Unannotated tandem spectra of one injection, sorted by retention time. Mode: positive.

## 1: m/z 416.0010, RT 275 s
strong (>30%): 416.0015 296.9633
medium (5-30%): 259.9977
weak (<5%): 120.0443 295.9708 261.9932 388.0067 258.9875 294.9654 379.0347 269.9523 378.0243

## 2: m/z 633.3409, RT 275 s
strong (>30%): 397.1653 425.1969 190.0317 396.1615 137.0053 120.0444 173.0594 424.1934
medium (5-30%): 191.0358 201.0904 272.1761 260.1645 176.0700 273.1798

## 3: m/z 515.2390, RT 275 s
strong (>30%): 175.0863 190.0318
medium (5-30%): 221.0741 187.0863
weak (<5%): 221.1534 100.0214 120.0442 261.1843

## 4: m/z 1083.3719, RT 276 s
strong (>30%): 414.0038
medium (5-30%): 412.0067 413.0100 294.9666 415.0083
weak (<5%): 259.9986 258.0006 292.9702

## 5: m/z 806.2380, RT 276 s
strong (>30%): 424.1935 190.0318 201.0906
medium (5-30%): 272.1765 137.0054 120.0442 288.1955 390.2070 305.1561 123.0439
weak (<5%): 188.0832 236.0195 271.1684 383.0522

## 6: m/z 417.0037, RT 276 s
strong (>30%): 417.0039
medium (5-30%): 297.9664 296.9632 261.0008 259.9974
weak (<5%): 120.0442 262.9937 389.0090 380.0388 379.0321 121.0474

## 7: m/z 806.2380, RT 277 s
strong (>30%): 425.1965 190.0317 424.1928 272.1762 201.0904
medium (5-30%): 120.0445 191.0350 137.0054 202.0943 273.1802 288.1959 305.1564
weak (<5%): 283.1838 223.7662

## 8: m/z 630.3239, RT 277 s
strong (>30%): 453.2993
medium (5-30%): 178.0319 411.2520 369.2052 436.1936 137.0051 190.0323 630.3268 408.1628 367.1895 353.1744
weak (<5%): 462.2106 394.1472 354.1816

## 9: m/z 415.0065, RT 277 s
strong (>30%): 415.0067
medium (5-30%): 295.9694 294.9664 261.0006 259.0044
weak (<5%): 259.9972 258.0002 120.0443 387.0125 121.0477 380.0373 378.0409 268.9572

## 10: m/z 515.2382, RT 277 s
strong (>30%): 175.0864 190.0319 176.0899 191.0352
medium (5-30%): 221.0741 253.9993 187.0862 222.0772 255.0032 188.0902
weak (<5%): 100.0215 120.0445 221.1531 293.0194

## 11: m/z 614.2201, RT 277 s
strong (>30%): 614.2127 404.0622 378.0467
medium (5-30%): 528.0952 514.0812 391.0553 249.1846 417.0685 460.1208
weak (<5%): 259.0090 500.0765 404.1133 596.2167 542.1126

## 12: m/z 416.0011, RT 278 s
strong (>30%): 416.0016
medium (5-30%): 296.9633 259.9978
weak (<5%): 120.0442 261.9932 295.9709 388.0064 258.9867 379.0352 269.9517 264.9901 294.9669

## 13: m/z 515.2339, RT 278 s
strong (>30%): 190.0318 175.0864 253.9994
medium (5-30%): 221.0742 187.0863 321.0546 252.0024 253.0061 293.0224 267.0072 307.0379
weak (<5%): 292.0140 100.0213 120.0443

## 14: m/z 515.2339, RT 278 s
strong (>30%): 175.0864 190.0319 191.0352 176.0900 253.9995
medium (5-30%): 255.0028 221.0743 187.0860 222.0773 293.0210 322.0575 188.0902 267.0060 321.0528

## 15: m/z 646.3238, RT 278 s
strong (>30%): 408.1624 616.1201
medium (5-30%): 137.0054 646.3243 190.0314 574.0769 324.0683 546.0421 560.0607 239.1639 451.2840 396.1612 510.0657 118.9701

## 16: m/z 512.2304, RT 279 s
strong (>30%): 250.0054 512.2304 251.0090
medium (5-30%): 289.0264 318.0639 317.0600 290.0337 304.0486 264.0170 303.0440 263.0135 386.1270 288.0210 93.0698

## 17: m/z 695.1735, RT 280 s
strong (>30%): 441.0227 651.1841 440.0201 415.0065 414.0047
medium (5-30%): 497.0843 615.2112 427.0077 613.2085 428.0142 496.0815 454.0318 178.0322 97.0282

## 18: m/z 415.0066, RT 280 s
strong (>30%): 415.0066
medium (5-30%): 295.9694 294.9663 261.0005 259.0042
weak (<5%): 259.9969 258.0002 387.0120 120.0443 380.0374 378.0397

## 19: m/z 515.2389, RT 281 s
strong (>30%): 175.0864 190.0319
medium (5-30%): 221.0742 187.0864
weak (<5%): 221.1536 120.0443 100.0215

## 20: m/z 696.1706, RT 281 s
strong (>30%): 442.0172 416.0014 652.1824
medium (5-30%): 614.2053 498.0833 249.1849 429.0096 441.0198 544.1254 428.0021 309.2775 415.0072 496.0731 455.0278

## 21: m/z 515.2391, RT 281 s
strong (>30%): 190.0318 175.0864 191.0350 176.0900
medium (5-30%): 221.0742 222.0772 187.0860 188.0901
weak (<5%): 100.0214 221.1536 120.0442

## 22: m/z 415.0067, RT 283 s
strong (>30%): 415.0066
medium (5-30%): 295.9693 294.9662 261.0007 259.0043
weak (<5%): 259.9971 258.0004 120.0443 387.0126 268.9584 380.0384 263.9978 378.0414 121.0475

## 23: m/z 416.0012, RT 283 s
strong (>30%): 416.0015 296.9632
medium (5-30%): 259.9977
weak (<5%): 120.0443 261.9932 295.9707 388.0075 258.9865 379.0346 269.9522 294.9671

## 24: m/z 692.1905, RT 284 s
strong (>30%): 440.0199 414.0048 650.1842 496.0816
medium (5-30%): 640.2212 676.1967 427.0128 542.1247 614.2037 544.1251 426.0017 612.2077 430.0752 638.2089

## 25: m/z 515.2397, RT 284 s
strong (>30%): 190.0319 175.0864 191.0353 176.0901
medium (5-30%): 221.0746 187.0868 222.0772 120.0443 188.0898
weak (<5%): 100.0213

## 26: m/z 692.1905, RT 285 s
strong (>30%): 438.0222 412.0056 648.1835 494.0851
medium (5-30%): 425.0145 542.1313 612.2043 430.0763 638.2270 424.0093 391.0520 378.0463 634.5563 398.7147

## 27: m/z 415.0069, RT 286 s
strong (>30%): 415.0070
medium (5-30%): 295.9695 294.9664 261.0008 259.0046
weak (<5%): 259.9973 258.0003 387.0116 120.0443 121.0478 380.0393 378.0409 263.9978

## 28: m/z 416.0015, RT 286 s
strong (>30%): 416.0016 296.9634
medium (5-30%): 259.9979
weak (<5%): 261.9932 120.0443 295.9708 388.0063 258.9859 379.0361 269.9518

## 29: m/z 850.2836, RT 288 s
strong (>30%): 615.1140 614.1064 329.0840
medium (5-30%): 528.0695 337.0290 479.0843 478.0765 325.0282 578.1285 361.0279 388.0974 290.0601 492.0941 303.0678

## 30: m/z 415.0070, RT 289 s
strong (>30%): 415.0068
medium (5-30%): 295.9695 294.9665 261.0010 259.0042
weak (<5%): 259.9971 258.0007 120.0441 387.0115 380.0381 378.0410 121.0475

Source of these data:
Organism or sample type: Pseudomonas
Mass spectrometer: Q Exactive
Study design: Bioactivity-guided fractionation of a crude Pseudomonas extract. The extract was separated by solid-phase extraction steps and numbered fractions, which were analysed by LC-MS/MS.
Method: collision energy 40
Fraction: 21
Data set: Fractions Pseudomonas
